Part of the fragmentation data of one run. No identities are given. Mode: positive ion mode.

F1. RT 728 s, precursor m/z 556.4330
strong (>30%): 126.091 138.087 138.100 156.105 295.179 424.376 520.444 521.452 539.463
medium (5-30%): 65.040 94.065 95.085 120.080 133.083 193.120 198.975 208.174 237.128 253.145 283.257 355.101 365.342 453.799 457.283 489.308 509.448 520.417 538.171

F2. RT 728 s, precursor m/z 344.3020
strong (>30%): 344.299
medium (5-30%): 107.091 135.111 147.025 159.085 247.155 258.236 274.213
weak (<5%): 81.071 109.104 122.098 123.119 132.960 145.104 157.100 165.081 167.994 196.134 207.130 212.041 213.024 223.076 228.751 260.197 274.190 288.280 303.084 304.164

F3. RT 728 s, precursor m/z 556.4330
strong (>30%): 133.092 138.091 174.112 538.455
medium (5-30%): 95.049 95.054 97.100 102.070 110.095 121.075 156.100 225.099 251.173 277.283 279.098 289.061 293.167 353.948 365.339 394.133 442.374 515.340 520.435 521.440 538.432 539.390 539.455 539.471

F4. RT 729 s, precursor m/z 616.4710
strong (>30%): 556.459
medium (5-30%): 156.103 538.449 538.469 557.452 557.472 557.496
weak (<5%): 138.094 583.405 616.467

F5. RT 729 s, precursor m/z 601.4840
strong (>30%): 161.139 264.170 358.170 367.091 375.243 415.270 471.866 486.284 552.025 560.271
medium (5-30%): 69.075 121.108 133.086 163.038 185.083 187.078 201.121 219.104 266.843 309.127 383.113 433.275 502.319 554.381 556.459 583.318 584.456 589.754

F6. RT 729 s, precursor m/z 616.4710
strong (>30%): 556.459
medium (5-30%): 505.360 538.451 557.465
weak (<5%): 156.101 520.437 539.448 583.395 583.896

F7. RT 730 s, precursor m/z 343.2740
strong (>30%): 69.074 71.091 81.073 83.090 111.042 111.122 123.027 129.083 134.980 158.968 171.045 173.086 177.114 189.152 201.134 218.163 221.120 223.146 229.192 255.240 326.077
medium (5-30%): 76.997 97.100 115.052 116.053 147.071 243.209 287.222

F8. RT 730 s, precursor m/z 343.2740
strong (>30%): 69.073 71.085 111.117 119.051 122.956 123.119 148.972 157.104 171.090 188.028 188.153 219.162 274.169 301.222 302.073 328.206
medium (5-30%): 109.099 115.062 135.125 139.149 177.118 186.143 216.176 217.154 219.146 257.195 273.218 328.299

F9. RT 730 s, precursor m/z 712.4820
strong (>30%): 571.476
medium (5-30%): 145.098 165.081 171.098 240.237 293.167 302.254 303.258 315.238 409.113 417.202 428.733 447.334 495.324 572.450 572.467 572.491 573.475 577.317 594.904 606.906 654.336 672.364 676.377 680.432 690.893 694.087 712.483

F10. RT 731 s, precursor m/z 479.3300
strong (>30%): 156.053 318.158 367.130 439.323
medium (5-30%): 100.086 133.088 157.056 183.085 189.088 205.026 207.038 213.097 219.172 239.141 301.169 317.161 317.711 318.178 319.170 319.188 351.194 366.126 368.124 382.210 397.220 444.088 447.353 456.884

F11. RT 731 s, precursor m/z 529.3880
strong (>30%): 529.394
medium (5-30%): 301.036 448.206 448.221 469.417
weak (<5%): 95.052 147.115 231.105 236.085 249.139 268.101 287.160 337.413 359.261 365.154 401.326 409.768 415.362 429.215 432.339 446.371 448.832 449.213 476.958 483.241 484.306 502.367 512.347

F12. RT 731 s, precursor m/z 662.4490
strong (>30%): 322.258 628.395 628.424 628.895 628.922
medium (5-30%): 110.059 141.163 196.103 231.086 241.236 262.139 279.096 279.926 284.167 303.201 325.171 325.277 373.961 431.363 445.266 483.983 503.833 552.410 591.287 603.443 628.446 644.877 645.363

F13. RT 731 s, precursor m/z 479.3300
strong (>30%): 439.318 439.337
medium (5-30%): 67.054 156.056 156.063 157.131 158.071 167.087 206.029 219.171 312.052 317.162 318.154 318.169 318.182 319.175 360.272 361.110 367.125 367.151 397.214 397.268 423.328 438.257 439.271 449.169 463.845 465.137

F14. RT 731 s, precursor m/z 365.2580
strong (>30%): 109.104 149.067 163.074 193.195 231.217 277.143 313.298 315.304 319.224 320.161 321.328 334.176
medium (5-30%): 88.952 93.035 95.021 112.082 123.121 150.067 189.165 220.223 251.118 261.261 274.117 284.138 289.137 295.162 319.184 348.148

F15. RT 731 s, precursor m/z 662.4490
strong (>30%): 628.399 628.418 628.909 628.933
medium (5-30%): 95.078 179.111 183.061 217.092 257.195 259.166 315.204 343.108 374.091 438.347 461.095 471.244 492.601 494.826 523.448 540.331 564.611 615.473 621.409 623.221 626.245 629.439 644.595 662.453

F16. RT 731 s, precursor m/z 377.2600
strong (>30%): 145.105 161.129 163.058 165.134 197.146 247.146 261.218 328.318 336.167 337.264
medium (5-30%): 71.085 97.102 105.067 107.059 133.007 137.048 137.135 148.114 217.194 229.196 254.860 275.175 302.124 327.321 331.175 336.328 338.252 360.206

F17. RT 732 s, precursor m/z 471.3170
strong (>30%): 83.093 106.052 107.047 136.112 217.081 217.098 219.168 219.176 257.154 281.260 319.099 341.291 363.670 367.184 368.290 371.187 386.121 390.291 408.272 427.364 430.273 430.364 431.252 431.286 431.333 431.362 454.124 457.307

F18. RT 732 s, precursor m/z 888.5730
strong (>30%): 888.570
medium (5-30%): 726.509 870.628
weak (<5%): 117.098 191.085 393.877 461.276 582.877 583.276 613.293 616.405 625.499 647.304 669.413 678.956 726.535 740.106 803.938 804.597 821.176 847.999 848.133 851.833 857.558 866.335 874.633 875.818

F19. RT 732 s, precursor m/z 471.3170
strong (>30%): 106.054 107.970 109.065 129.153 133.106 135.010 142.938 145.939 178.072 197.118 213.128 216.037 219.178 227.181 233.147 266.945 270.965 293.296 300.720 303.160 341.012 357.113 360.245 385.201 425.300 430.186 431.237 431.372

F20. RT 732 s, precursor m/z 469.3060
strong (>30%): 95.090 98.924 123.119 123.124 135.080 145.099 161.139 170.131 197.154 203.024 241.118 289.873 307.743 329.172 345.354 354.284 368.250 371.170 387.120 387.199 409.389 411.308 424.298 428.380 429.287 429.334 451.365 469.301

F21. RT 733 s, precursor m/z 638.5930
strong (>30%): 283.266 311.302 638.592
medium (5-30%): 133.088 163.092 220.090 258.828 277.190 283.256 312.300 312.316 313.119 327.143 328.322 348.146 371.347 380.324 387.298 426.307 458.340 505.288 551.523 553.590 563.402 574.858 593.576 608.460
weak (<5%): 164.105

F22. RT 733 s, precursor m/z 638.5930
strong (>30%): 283.253 283.270 311.297 327.145
medium (5-30%): 115.073 121.094 157.121 203.145 228.161 253.059 284.270 294.060 310.202 311.310 312.309 327.122 333.219 398.979 494.273 531.333 547.584 562.373 572.332 578.447 599.385 603.422 620.518 622.354

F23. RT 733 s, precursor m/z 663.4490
strong (>30%): 120.075 135.120 184.076 193.172 213.117 301.153 333.228 341.284 408.233 437.314 446.288 471.329 496.843 505.342 519.342 523.438 559.440 563.310 566.396 583.893 595.266 607.374 623.374 627.469 631.091 632.275 634.930 647.496

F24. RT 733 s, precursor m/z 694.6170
strong (>30%): 309.273 309.286 311.296
medium (5-30%): 124.116 133.083 191.107 310.145 312.298 343.320 356.234 413.289 426.335 447.742 485.397 512.278 547.086 555.401 564.444 603.231 621.299 633.934 635.398 648.454 656.004 675.118 677.508 678.475 679.573

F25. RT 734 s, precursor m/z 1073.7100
strong (>30%): 540.267 620.620 657.786 778.807 802.138 844.298 849.384 929.944 994.036 1010.384 1032.975 1039.440

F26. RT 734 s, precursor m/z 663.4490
strong (>30%): 95.089 195.102 213.098 289.226 309.275 321.133 352.686 353.233 357.232 407.327 434.297 438.024 462.304 487.819 488.352 488.398 507.384 515.138 519.983 540.706 549.280 604.847 620.437 621.272 629.257 629.777 641.386 645.323

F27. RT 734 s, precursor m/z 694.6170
strong (>30%): 309.270 309.285 311.294
medium (5-30%): 188.149 204.994 221.227 244.184 289.176 310.284 312.303 343.117 431.268 441.264 465.351 552.341 559.318 569.561 575.511 594.964 621.366 624.412 636.446 644.360 648.552 654.377 655.269 677.398

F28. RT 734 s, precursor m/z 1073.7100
strong (>30%): 1073.695
weak (<5%): 450.290 508.877 527.306 606.526 655.063 655.240 674.714 768.261 812.647 891.603 931.704 948.262 955.555 965.133 980.008 992.939 1032.239 1042.728 1055.505 1057.718

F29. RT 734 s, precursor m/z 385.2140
strong (>30%): 111.120 116.061 147.043 161.042 161.135 176.072 189.076 198.997 213.076 225.161 272.125 313.299 327.956 341.292 345.237 345.283
medium (5-30%): 74.098 91.057 131.087 144.100 214.128 215.145 217.083 241.106 261.186 340.957 342.295 385.214

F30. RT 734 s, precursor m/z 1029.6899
strong (>30%): 1029.675
medium (5-30%): 829.263
weak (<5%): 147.006 192.074 521.548 533.387 543.980 549.859 573.337 595.346 605.782 758.610 777.486 819.461 823.849 828.547 842.295 844.191 896.285 904.508 929.332 935.280 944.930 965.604 972.172 1012.779

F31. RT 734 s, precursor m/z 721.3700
strong (>30%): 167.108 222.148 244.168 260.083 266.262 303.100 347.288 380.164 391.061 395.126 397.214 416.207 429.270 444.480 540.345 605.309 622.668 642.529 657.600 663.494 668.406 676.751 678.453 685.515 686.469 688.420 704.463 713.949

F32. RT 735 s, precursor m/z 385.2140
strong (>30%): 73.049 91.058 135.112 153.064 170.111 180.144 207.119 229.108 229.121 231.101 241.107 259.156 279.221 296.163 311.181 311.195 313.198 344.297 344.309 345.306 368.264 369.249
medium (5-30%): 69.069 129.072 191.183 204.141 247.134 257.154

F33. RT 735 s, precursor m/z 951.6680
strong (>30%): 951.654
weak (<5%): 98.079 186.118 261.223 273.166 365.206 454.340 463.321 468.786 505.036 572.317 602.893 610.114 685.928 701.440 705.374 738.259 774.044 781.494 808.449 809.887 852.890 867.065 867.831 868.028 883.042 910.546 913.821

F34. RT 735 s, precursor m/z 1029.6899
strong (>30%): 281.124 466.121 515.151 535.185 567.267 720.316 750.879 752.411 772.257 958.452 975.089 983.675 984.615 989.951
medium (5-30%): 199.131 827.639 859.269 984.048 1025.772

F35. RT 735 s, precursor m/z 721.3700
strong (>30%): 721.376
weak (<5%): 174.024 178.103 247.122 272.842 289.151 300.141 331.171 366.715 367.230 400.252 456.763 483.125 511.786 550.087 559.397 560.320 575.438 585.302 596.368 605.443 616.060 663.466 670.438 681.355 704.402

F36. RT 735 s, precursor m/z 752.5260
strong (>30%): 752.524
medium (5-30%): 319.944 604.012 724.804
weak (<5%): 156.143 192.007 237.153 267.173 303.245 319.222 336.915 391.888 425.317 433.037 443.295 457.302 480.099 482.135 510.947 520.142 553.265 597.452 610.163 618.604 680.277 713.011

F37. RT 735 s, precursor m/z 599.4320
strong (>30%): 129.019 131.080 133.085 157.126 171.127 206.078 259.051 263.229 264.247 299.169 309.134 313.203 399.226 399.910 401.387 410.246 422.266 425.261 461.115 497.324 519.188 542.422 553.327 558.783 568.393 589.836

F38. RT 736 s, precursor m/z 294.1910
strong (>30%): 91.052 95.094 96.062 105.069 116.057 143.094 170.096 171.012 196.121 208.116 209.121 212.054 222.119 222.129 224.122 224.146 236.145 237.148 242.877 250.143 251.048 251.129 251.163 265.185 279.203
medium (5-30%): 106.072 222.138 224.135

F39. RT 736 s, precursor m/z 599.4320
strong (>30%): 138.147 312.310 313.876 323.873 383.200 389.384 415.246 442.171 447.258 502.460 550.376 558.323 563.402 566.358 577.042
medium (5-30%): 175.126 199.056 210.146 226.953 245.140 344.106 382.220 460.958 518.461 525.451 558.299 571.464 581.371

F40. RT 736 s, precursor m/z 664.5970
strong (>30%): 309.285 311.301 664.603
medium (5-30%): 137.056 228.083 233.149 260.116 269.125 273.113 280.102 280.697 310.289 311.284 312.298 324.373 357.139 367.266 379.011 443.304 466.298 494.495 502.459 523.480 542.264 577.483 606.510 629.417 646.413

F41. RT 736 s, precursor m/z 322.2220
strong (>30%): 211.137 265.202 322.221
medium (5-30%): 81.070 91.053 94.071 140.104 147.120 162.058 189.135 204.002 205.121 209.082 210.127 211.148 221.122 233.108 233.119 236.144 238.038 239.165 240.238 240.265 251.158 252.025 265.186 280.205 282.235

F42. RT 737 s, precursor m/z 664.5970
strong (>30%): 309.279 311.294 396.104 606.418 620.301
medium (5-30%): 117.095 157.093 223.058 261.079 303.149 310.301 311.308 312.289 339.348 379.206 472.262 524.522 539.274 543.744 582.919 592.398 596.432 601.550 613.381 627.481 629.453 642.903 646.620

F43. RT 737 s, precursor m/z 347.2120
strong (>30%): 131.086 151.064 151.999 162.040 162.047 164.952 167.049 173.043 175.046 176.062 177.073 178.084 181.071 189.079 189.134 190.079 191.142 193.021 224.106 245.074 245.131 247.043 261.168 265.193 285.158 307.269 330.234 331.229

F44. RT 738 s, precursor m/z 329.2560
strong (>30%): 116.072 175.060 204.091 231.215 245.221 255.120 312.234
medium (5-30%): 55.056 91.045 97.100 105.071 121.105 133.105 134.105 139.059 145.104 162.056 163.145 205.096 217.177 233.100 258.193 258.220 267.025 288.171 289.085 289.145 312.334

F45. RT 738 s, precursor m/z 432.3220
strong (>30%): 120.081
medium (5-30%): 121.091 149.062 166.082 166.092 391.310
weak (<5%): 95.092 103.051 111.012 121.082 131.055 139.079 159.012 245.119 267.187 350.218 391.293 392.346 404.368

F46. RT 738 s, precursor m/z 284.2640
strong (>30%): 71.083 102.099 129.071 130.081 140.969 157.077 185.126 186.119 200.138 212.145 215.188 225.151 250.970 255.086
medium (5-30%): 92.054 100.965 107.082 121.099 171.104 174.092 179.083 199.132 201.129 202.130 223.119 227.060 229.096 241.171

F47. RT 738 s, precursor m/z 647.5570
strong (>30%): 95.089 119.080 167.097 169.088 217.084 240.903 265.266 277.921 288.233 300.139 305.064 346.164 360.294 361.276 404.287 465.336 501.264 501.304 501.443 505.315 532.366 565.866 569.501 575.272 612.083 626.907 630.325

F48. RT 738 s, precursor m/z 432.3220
strong (>30%): 120.081 166.092
medium (5-30%): 103.052 120.091 121.087 166.082 391.206
weak (<5%): 103.061 131.051 135.122 149.063 161.144 179.078 370.352 391.301 415.419

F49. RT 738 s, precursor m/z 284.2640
strong (>30%): 67.059 107.090 145.108 150.024 184.115 185.115 186.125 199.137 199.156 214.055 229.238 240.182 243.222
medium (5-30%): 102.087 102.099 131.082 131.125 159.091 170.099 185.128 191.074 198.128 210.121 213.167 228.172 242.260 256.281 262.104

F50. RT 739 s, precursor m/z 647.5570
strong (>30%): 110.070 175.104 205.087 205.125 233.182 267.164 301.081 350.195 368.328 392.173 392.246 409.344 412.921 476.297 476.313 480.456 530.372 549.072 549.455 563.298 573.276 602.477 612.391 612.433 612.907 625.398 626.919 630.414

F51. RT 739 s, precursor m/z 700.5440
strong (>30%): 89.062 133.082 133.088 177.114 459.282 683.535
medium (5-30%): 85.105 97.100 117.095 131.073 141.166 221.136 230.154 239.146 265.163 296.135 302.085 309.191 313.307 357.341 370.058 372.250 505.355 588.344 639.511 684.531 684.557 700.534

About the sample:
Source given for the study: cover crops
Preparation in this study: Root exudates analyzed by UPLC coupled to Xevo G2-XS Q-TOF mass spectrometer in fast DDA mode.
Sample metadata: material: root exudate
Project: CoverCrop RootExudates LCMS/MS DDA
